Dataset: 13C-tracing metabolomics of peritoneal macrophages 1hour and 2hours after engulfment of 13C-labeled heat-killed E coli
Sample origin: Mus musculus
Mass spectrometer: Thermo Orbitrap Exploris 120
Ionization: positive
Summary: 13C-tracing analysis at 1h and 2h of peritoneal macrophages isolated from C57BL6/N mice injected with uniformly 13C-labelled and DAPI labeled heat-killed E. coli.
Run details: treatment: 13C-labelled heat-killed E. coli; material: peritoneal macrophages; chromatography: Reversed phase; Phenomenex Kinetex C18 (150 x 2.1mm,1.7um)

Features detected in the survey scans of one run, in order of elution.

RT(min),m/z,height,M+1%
1.96,339.289,7.8e4,-
1.97,227.201,2.9e5,16
1.97,244.264,2.5e5,15
1.97,400.764,1.7e5,-
1.97,393.298,7.5e4,-
1.97,887.565,7.0e4,-
1.97,429.218,5.9e4,-
1.97,213.110,5.7e4,-
1.97,343.295,6.3e5,22
1.97,244.137,1.5e5,-
1.97,215.164,9.8e4,-
1.98,365.278,3.0e5,20
1.98,298.274,2.8e5,21
1.98,236.162,1.8e5,-
1.98,140.068,9.3e4,-
1.98,383.259,5.9e4,-
1.98,502.293,4.9e5,24
1.98,214.180,2.7e5,-
1.98,414.322,1.5e5,27
1.98,197.154,1.2e5,-
1.98,99.081,9.6e4,-
1.98,354.932,9.2e4,-
1.98,280.264,8.1e4,-
1.98,311.147,5.6e4,-
1.98,530.324,2.9e5,30
1.98,216.141,2.1e5,-
1.98,249.162,1.3e5,-
1.98,200.237,1.3e5,-
1.98,227.164,9.1e4,-
1.98,442.338,8.9e4,-
1.98,369.225,8.1e4,-
1.98,286.274,7.8e4,-
1.98,415.194,7.0e4,-
1.99,163.112,4.2e5,11
1.99,370.295,3.5e5,25
1.99,546.353,1.1e5,34
1.99,281.248,6.7e4,-
1.99,447.293,5.4e4,-
1.99,788.544,2.8e5,-
1.99,277.128,1.5e5,-
1.99,836.544,1.2e5,-
1.99,358.295,1.1e5,-
1.99,349.199,5.6e4,-
2.00,313.237,1.1e6,19
2.00,340.231,9.3e5,20
2.00,299.110,5.2e5,10
2.00,326.215,4.2e5,20
2.00,322.186,1.7e5,-
2.00,375.212,1.6e5,-
2.00,214.601,1.2e5,-
2.00,235.114,1.0e5,-
2.00,683.471,6.8e4,-
2.00,428.194,6.6e4,-
2.00,247.152,5.7e4,-
2.00,388.277,2.4e5,-
2.00,277.216,1.6e5,-
2.00,376.306,1.5e5,-
2.00,213.600,1.4e5,-
2.00,327.142,1.3e5,-
2.00,464.337,1.1e5,-
2.00,348.274,1.0e5,-
2.00,185.117,1.0e5,-
2.00,369.204,9.0e4,-
2.00,396.311,8.2e4,-
2.00,841.579,7.6e4,-
2.00,195.138,7.6e4,-
2.00,346.332,6.9e4,-
2.00,350.217,5.9e4,-
2.01,450.343,3.4e5,-
2.01,443.241,1.9e5,33
2.01,789.547,1.4e5,-
2.01,357.239,6.3e4,-
2.01,324.301,5.8e4,-
2.01,401.266,1.0e5,-
2.01,544.346,6.6e4,-
2.01,904.592,6.3e4,-
2.02,446.327,1.3e5,-
2.02,155.143,1.1e5,-
2.02,136.022,7.8e4,-
2.02,241.216,7.7e4,-
2.02,690.563,6.1e4,-
2.02,416.337,6.8e5,22
2.02,272.258,4.5e5,17
2.02,270.316,1.7e5,-
2.02,214.253,1.0e5,-
2.02,837.548,7.2e4,-
2.02,294.240,5.9e4,-
2.02,384.311,5.7e4,-
2.02,69.070,1.7e5,-
2.02,261.110,1.3e5,-
2.02,143.143,1.0e5,-
2.02,272.222,8.9e4,-
2.02,385.183,7.7e4,-
2.02,386.358,6.9e4,-
2.02,400.265,6.7e4,-
2.02,99.014,6.3e4,-
2.03,228.196,1.0e6,16
2.03,250.178,6.1e5,14
2.03,397.325,1.6e5,-
2.03,840.575,1.5e5,-
